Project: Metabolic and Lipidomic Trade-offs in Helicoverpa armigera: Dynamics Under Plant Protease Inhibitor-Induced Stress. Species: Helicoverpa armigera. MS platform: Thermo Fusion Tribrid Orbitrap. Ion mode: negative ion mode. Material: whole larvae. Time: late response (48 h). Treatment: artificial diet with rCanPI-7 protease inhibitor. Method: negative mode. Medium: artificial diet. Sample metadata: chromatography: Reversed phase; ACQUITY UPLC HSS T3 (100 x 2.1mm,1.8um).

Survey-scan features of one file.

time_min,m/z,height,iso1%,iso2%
1.10,290.0374,1.2e4,-,-
1.10,653.4289,1.1e4,-,-
1.10,514.3023,1.1e4,-,-
1.10,543.3193,1.0e4,-,-
1.10,348.8963,9.7e3,-,-
1.13,458.2403,5.8e4,23,-
1.13,555.2276,4.3e4,29,-
1.13,480.2609,4.0e4,28,-
1.13,509.2376,3.2e4,-,-
1.13,523.1571,2.7e4,-,-
1.13,542.3454,2.3e4,-,-
1.13,463.2323,2.1e4,-,-
1.13,689.4282,2.0e4,-,-
1.13,387.2394,1.8e4,-,-
1.13,297.2076,1.6e4,-,-
1.13,401.9955,1.5e4,-,-
1.13,523.3121,1.5e4,-,-
1.13,389.2010,1.3e4,-,-
1.13,236.1056,1.2e4,-,-
1.13,541.3138,1.2e4,-,-
1.13,252.1609,1.1e4,-,-
1.13,339.2180,1.1e4,-,-
1.13,283.1376,1.0e4,-,-
1.13,372.1852,9.4e3,-,-
1.16,423.2532,8.8e4,25,28
1.16,707.4753,4.7e4,33,-
1.16,387.2758,3.2e4,31,-
1.16,299.2230,2.9e4,-,-
1.16,419.2213,2.5e4,-,-
1.16,301.1579,2.2e4,-,-
1.16,613.3015,1.9e4,-,-
1.16,515.1867,1.7e4,-,-
1.16,325.2137,1.5e4,-,-
1.16,332.9222,1.4e4,-,-
1.16,359.2267,1.3e4,-,-
1.16,468.8975,1.2e4,-,-
1.16,352.2497,1.2e4,-,-
1.16,358.0249,1.2e4,-,-
1.16,543.2274,1.2e4,-,-
1.16,253.1813,9.7e3,-,-
1.16,413.2184,9.6e3,-,-
1.19,567.2586,6.0e4,31,-
1.19,421.2372,5.7e4,22,-
1.19,351.2180,4.1e4,-,-
1.19,385.2600,3.5e4,-,-
1.19,547.2590,2.9e4,-,-
1.19,311.2117,2.7e4,-,-
1.19,545.2433,2.5e4,-,-
1.19,398.2744,2.4e4,-,-
1.19,267.1142,2.3e4,-,-
1.19,484.2689,2.1e4,-,-
1.19,389.2104,2.1e4,-,-
1.19,450.2713,2.0e4,-,-
1.19,503.2870,1.9e4,-,-
1.19,531.1599,1.6e4,-,-
1.19,264.9348,1.6e4,-,-
1.19,448.2560,1.3e4,-,-
1.22,598.3372,9.2e4,34,-
1.22,494.2895,7.1e4,-,-
1.22,475.2109,4.3e4,-,-
1.22,545.1622,3.8e4,-,-
1.22,513.0917,3.5e4,-,-
1.22,492.2374,3.5e4,36,-
1.22,395.1849,3.5e4,28,-
1.22,516.2952,3.4e4,-,-
1.22,540.2489,3.1e4,-,-
1.22,387.2869,2.5e4,-,-
1.22,697.4101,2.3e4,-,-
1.22,491.2423,2.2e4,-,-
1.22,335.2231,2.1e4,-,-
1.22,521.2169,1.8e4,-,-
1.22,499.1720,1.5e4,-,-
1.22,531.2582,1.4e4,-,-
1.22,471.3333,1.2e4,-,-
1.22,396.2404,1.0e4,-,-
1.22,655.3351,1.0e4,-,-
1.22,605.4068,1.0e4,-,-
1.22,697.4918,9.7e3,-,-
1.22,701.2365,9.5e3,-,-
1.25,421.1561,9.1e4,22,27
1.25,582.3428,8.9e4,-,-
1.25,475.2681,6.9e4,28,-
1.25,263.1656,6.3e4,15,-
1.25,411.1487,3.9e4,-,-
1.25,448.1749,3.8e4,-,-
1.25,470.1957,2.7e4,-,-
1.25,389.2550,1.4e4,-,-
1.25,442.2639,1.4e4,-,-
1.25,337.2390,1.2e4,-,-
1.25,443.2569,1.2e4,-,-
1.25,443.2660,1.1e4,-,-
1.25,489.2786,1.1e4,-,-
1.25,404.3022,9.6e3,-,-
1.28,535.3134,5.7e4,25,-
1.28,559.2622,4.7e4,-,-
1.28,507.2485,4.0e4,22,-
1.28,311.2132,3.8e4,-,-
1.28,685.2621,3.2e4,-,-
1.28,459.2639,3.0e4,-,-
1.28,456.1463,2.9e4,-,-
1.28,254.1765,2.7e4,-,-
1.28,410.1410,2.5e4,-,-
1.28,311.2319,2.1e4,-,-
1.28,575.2363,2.0e4,-,-
1.28,745.2236,2.0e4,-,-
1.28,847.5816,2.0e4,-,-
1.28,1017.5685,1.9e4,-,-
1.28,624.4573,1.9e4,-,-
1.28,527.2844,1.7e4,-,-
1.28,363.2545,1.5e4,-,-
1.28,379.2258,1.5e4,-,-
1.28,568.2108,1.4e4,-,-
1.28,643.2238,1.4e4,-,-
1.28,417.1691,1.2e4,-,-
1.28,523.2120,1.2e4,-,-
1.28,753.2503,9.8e3,-,-
1.31,291.1969,5.5e4,-,-
1.31,474.2632,5.1e4,-,-
1.31,347.1998,4.8e4,19,31
1.31,729.2497,3.4e4,30,-
1.31,447.1984,3.4e4,-,-
1.31,311.2153,3.2e4,-,-
1.31,357.2286,3.1e4,-,-
1.31,677.2361,2.9e4,30,-
1.31,639.4494,2.5e4,44,-
1.31,699.4261,2.4e4,-,-
1.31,423.3040,2.1e4,-,-
1.31,333.1356,2.0e4,-,-
1.31,523.3204,2.0e4,-,-
1.31,586.2408,1.9e4,-,-
1.31,759.5163,1.7e4,-,-
1.31,721.5278,1.6e4,-,-
1.31,624.1970,1.5e4,-,-
1.31,709.4916,1.5e4,-,-
1.31,518.2305,1.5e4,-,-
1.31,608.3575,1.4e4,-,-
1.31,295.1918,1.4e4,-,-
1.31,307.1593,1.2e4,-,-
1.31,481.2463,1.2e4,-,-
1.31,321.0632,1.1e4,-,-
1.34,540.2355,7.0e4,31,-
1.34,312.0685,6.6e4,-,-
1.34,579.3949,3.3e4,59,-
1.34,607.4227,2.9e4,36,-
1.34,737.5351,2.8e4,32,-
1.34,311.2362,2.6e4,-,-
1.34,394.1459,2.1e4,-,-
1.34,505.3026,2.1e4,-,-
1.34,701.5231,1.6e4,-,-
1.34,652.5174,1.5e4,-,-
1.34,627.2495,1.5e4,-,-
1.34,683.2594,1.3e4,-,-
1.34,564.2351,1.3e4,-,-
1.34,676.2106,1.1e4,-,-
1.34,1112.5349,1.1e4,-,-
1.34,311.2397,9.3e3,-,-
1.37,384.2760,6.4e4,28,-
1.37,398.2554,5.4e4,23,-
1.37,396.1614,4.7e4,-,-
1.37,313.2200,2.1e4,-,-
1.37,702.4715,2.1e4,-,-
1.37,633.3815,1.9e4,-,-
1.37,581.2744,1.5e4,-,-
1.37,529.2578,1.5e4,-,-
1.37,424.2477,1.4e4,-,-
1.37,294.0568,1.4e4,-,-
1.37,298.2471,1.4e4,-,-
1.37,797.2374,1.3e4,-,-
1.37,450.2982,1.2e4,-,-
1.37,498.2539,1.2e4,-,-
1.37,692.1845,1.2e4,-,-
1.37,663.4466,1.1e4,-,-
1.37,557.1627,1.0e4,-,-
1.40,704.4870,1.0e5,40,-
1.40,550.2235,9.3e4,30,-
1.40,382.2604,6.2e4,22,-
1.40,425.2666,5.7e4,24,-
1.40,560.3002,5.6e4,33,-
1.40,314.2364,5.4e4,-,-
1.40,623.4539,5.4e4,-,-
1.40,412.1565,5.3e4,-,-
1.40,376.2346,5.0e4,26,-
1.40,453.3226,5.0e4,25,-
1.40,647.4517,4.5e4,45,-
1.40,611.3998,4.4e4,31,-
1.40,490.2908,3.1e4,-,-
1.40,532.2691,3.1e4,-,-
1.40,717.4550,2.9e4,-,-
1.40,608.2229,2.7e4,-,-
1.40,398.2165,2.7e4,-,-
1.40,473.2220,2.3e4,-,-
1.40,703.5383,2.1e4,-,-
1.40,437.2678,2.1e4,-,-
1.40,436.2824,1.9e4,-,-
1.40,468.3085,1.8e4,-,-
1.40,468.2375,1.5e4,-,-
1.40,929.5031,1.5e4,-,-
1.40,271.1917,1.4e4,-,-
1.40,479.3025,1.4e4,-,-
1.40,311.5994,1.3e4,-,-
1.40,314.8913,1.2e4,-,-
1.40,555.2587,1.2e4,-,-
1.40,420.2374,1.2e4,-,-
1.40,427.2321,1.0e4,-,-
1.40,325.2387,1.0e4,-,-
1.40,441.1819,9.9e3,-,-
1.40,387.1716,9.3e3,-,-
1.43,397.2002,9.8e4,22,-
1.43,472.2476,7.7e4,26,-
1.43,391.2260,7.6e4,25,-
1.43,435.2968,7.6e4,26,-
1.43,641.4647,7.4e4,42,11
1.43,413.1644,7.3e4,12,-
1.43,517.2015,6.4e4,23,-
1.43,465.1877,6.1e4,19,-
1.43,371.1976,4.9e4,21,34
1.43,313.2250,4.6e4,-,-
1.43,533.1755,3.4e4,29,-
1.43,314.2303,3.4e4,-,-
1.43,365.1409,3.3e4,-,-
1.43,585.1892,2.7e4,38,-
1.43,443.1970,2.7e4,-,-
1.43,458.1620,2.6e4,-,-
1.43,665.4411,2.6e4,-,-
1.43,496.3051,2.4e4,-,-
1.43,601.1632,2.3e4,-,-
1.43,511.1849,2.2e4,-,-
1.43,341.2338,1.9e4,-,-
1.43,460.2477,1.8e4,-,-
1.43,854.4819,1.8e4,-,-
1.43,439.1849,1.8e4,-,-
1.43,359.2444,1.8e4,-,-
1.43,268.7794,1.7e4,-,-
1.43,506.2527,1.7e4,-,-
1.43,495.2041,1.7e4,-,-
1.43,339.2292,1.5e4,-,-
1.43,785.4423,1.4e4,-,-
1.43,549.2753,1.4e4,-,-
1.43,558.2774,1.3e4,-,-
1.43,433.1980,1.3e4,-,-
1.43,411.2156,1.3e4,-,-
1.43,564.2931,1.3e4,-,-
1.43,270.7793,1.2e4,-,-
1.43,403.2608,1.1e4,-,-
1.43,426.2173,1.1e4,-,-
1.43,313.2125,1.0e4,-,-
1.43,394.2969,9.9e3,-,-
1.43,481.3178,9.9e3,-,-
1.45,267.1969,6.9e4,-,-
1.45,699.5066,3.5e4,42,-
1.45,272.0362,3.0e4,-,-
1.45,502.2585,2.9e4,42,-
1.45,301.2388,2.6e4,-,-
1.45,451.2710,2.5e4,-,-
1.45,683.5114,2.1e4,36,-
1.45,313.2578,2.0e4,-,-
1.45,573.2457,1.9e4,-,-
1.45,345.2107,1.8e4,-,-
1.45,579.1723,1.4e4,-,-
1.45,653.1766,1.2e4,-,-
1.45,669.1507,1.1e4,-,-
1.45,419.2304,9.8e3,-,-
1.48,313.2515,6.4e4,14,-
1.48,516.2740,3.6e4,35,-
1.48,455.2422,1.8e4,-,-
1.48,465.3230,1.6e4,-,-
1.48,527.2321,1.5e4,-,-
1.48,242.9438,1.4e4,-,-
1.48,529.2481,1.2e4,-,-
1.48,637.2610,1.2e4,-,-
1.48,507.1726,1.1e4,-,-
1.48,737.1384,1.1e4,-,-
1.48,280.1922,1.1e4,-,-
1.48,437.2314,9.9e3,-,-
1.51,405.2417,9.8e4,27,35
1.51,421.2372,7.5e4,24,38
1.51,494.2892,7.1e4,25,-
1.51,316.9475,3.5e4,-,-
1.51,248.9607,3.0e4,-,-
1.51,447.2606,2.1e4,-,-
1.51,378.9189,1.8e4,-,-
1.51,448.2558,1.8e4,-,-
1.51,468.8971,1.7e4,-,-
1.51,452.9234,1.7e4,-,-
1.51,525.3354,1.6e4,-,-
1.51,400.9097,1.4e4,-,-
1.51,386.0214,1.1e4,-,-
1.51,536.8848,9.5e3,-,-
1.54,619.2902,8.9e4,31,-
1.54,403.2261,7.2e4,22,30
1.54,275.1691,6.4e4,12,-
1.54,386.2916,3.9e4,21,-
1.54,516.2353,2.5e4,-,-
1.54,317.2122,2.4e4,-,-
1.54,604.2879,2.3e4,-,-
1.54,384.9357,2.2e4,-,-
1.54,361.1999,1.9e4,-,-
1.54,517.3027,1.9e4,-,-
1.54,394.8918,1.7e4,-,-
1.54,310.9320,1.7e4,-,-
1.54,430.2453,1.7e4,-,-
1.54,367.2494,1.6e4,-,-
1.54,323.1690,1.4e4,-,-
1.54,450.2633,1.2e4,-,-
1.54,584.2225,1.1e4,-,-
1.54,636.3177,1.1e4,-,-
1.54,446.9066,1.1e4,-,-
1.54,520.9107,1.0e4,-,-
1.57,256.1921,8.3e4,-,-
1.57,493.2904,6.9e4,-,-
1.57,679.2518,5.9e4,-,-
1.57,799.2531,5.7e4,-,-
1.57,431.2213,5.6e4,23,-
1.57,427.3182,4.6e4,32,-
1.57,747.2393,4.1e4,-,-
1.57,379.1569,3.0e4,-,-
1.57,725.2487,2.6e4,-,-
1.57,461.3131,2.1e4,-,-
1.57,469.3184,2.1e4,-,-
1.57,275.2020,2.0e4,-,-
1.57,323.2234,9.7e3,-,-
1.60,557.2747,1.9e4,-,-
1.63,269.2128,1.0e5,16,-
1.63,1191.5872,6.5e4,58,-
1.63,625.4158,3.5e4,-,-
1.63,1160.5322,3.0e4,-,-
1.63,544.2694,2.9e4,-,-
1.63,907.4679,1.5e4,-,-
1.66,481.2572,7.2e4,29,-
1.66,588.2574,6.2e4,33,-
1.66,461.2805,4.8e4,-,-
1.66,488.2985,4.6e4,-,-
1.66,1138.5502,3.3e4,67,-
1.66,525.2285,2.9e4,-,-
1.66,339.2547,2.7e4,-,-
1.66,537.3298,2.3e4,-,-
1.66,418.2898,2.1e4,-,-
1.66,627.2158,1.8e4,-,-
1.66,295.1919,1.7e4,-,-
1.66,680.3080,1.4e4,-,-
1.66,566.2491,1.4e4,-,-
1.69,474.2852,9.7e4,34,-
1.69,788.5113,7.7e4,43,-
1.69,595.3196,6.6e4,33,-
1.69,900.5757,4.9e4,58,-
1.69,445.2370,3.7e4,27,-
1.69,595.3282,3.2e4,-,-
1.69,692.2750,2.2e4,-,-
1.69,620.1940,2.1e4,-,-
1.69,832.4472,2.1e4,58,-
1.69,595.3387,1.5e4,-,-
1.69,438.2644,1.1e4,-,-
1.69,622.1950,1.0e4,-,-
1.72,1017.5238,1.0e5,47,17
1.72,1059.5710,9.5e4,61,23
1.72,502.2954,9.1e4,28,-
1.72,645.3065,7.8e4,31,-
1.72,353.2014,7.5e4,19,-
1.72,604.2219,7.1e4,40,-
1.72,552.2882,6.3e4,30,25
1.72,629.3345,6.3e4,36,-
1.72,475.2444,6.1e4,-,-
1.72,277.2180,5.4e4,18,-
1.72,786.4417,4.3e4,50,-
1.72,586.2926,3.6e4,24,-
1.72,574.1888,3.4e4,26,-
1.72,646.2788,3.3e4,32,-
1.72,812.5485,3.2e4,45,-
1.72,1127.5583,3.0e4,59,-
1.72,828.4890,2.4e4,-,-
1.72,619.1879,2.2e4,-,-
1.72,572.2420,1.9e4,-,-
1.72,637.4335,1.9e4,-,-
1.72,1033.4934,1.9e4,53,-
1.72,657.3316,1.9e4,-,-
1.72,1015.5837,1.8e4,-,-
1.72,588.2448,1.5e4,-,-
1.72,714.2662,1.3e4,-,-
1.72,1055.4804,1.2e4,-,-
1.72,1147.6232,1.1e4,-,-
1.72,1075.5446,9.7e3,-,-
1.75,474.2396,9.1e4,29,-
1.75,971.5183,7.5e4,61,-
1.75,520.2407,4.4e4,-,-
1.75,627.4332,3.9e4,36,-
1.75,562.2847,3.6e4,-,-
1.75,832.5735,2.4e4,53,-
1.75,471.2128,2.1e4,-,-
1.75,477.3481,1.8e4,-,-
1.75,520.3067,1.7e4,-,-
1.75,629.5016,1.7e4,-,-
1.75,408.3129,1.4e4,-,-
1.75,562.3589,1.3e4,-,-
1.75,516.7641,1.1e4,-,-
1.75,566.2999,1.1e4,-,-
1.78,468.2740,4.2e4,-,-
1.78,378.2509,4.0e4,-,-
1.78,474.2971,3.6e4,-,-
1.78,717.4544,2.9e4,-,-
1.78,576.2965,2.8e4,-,-
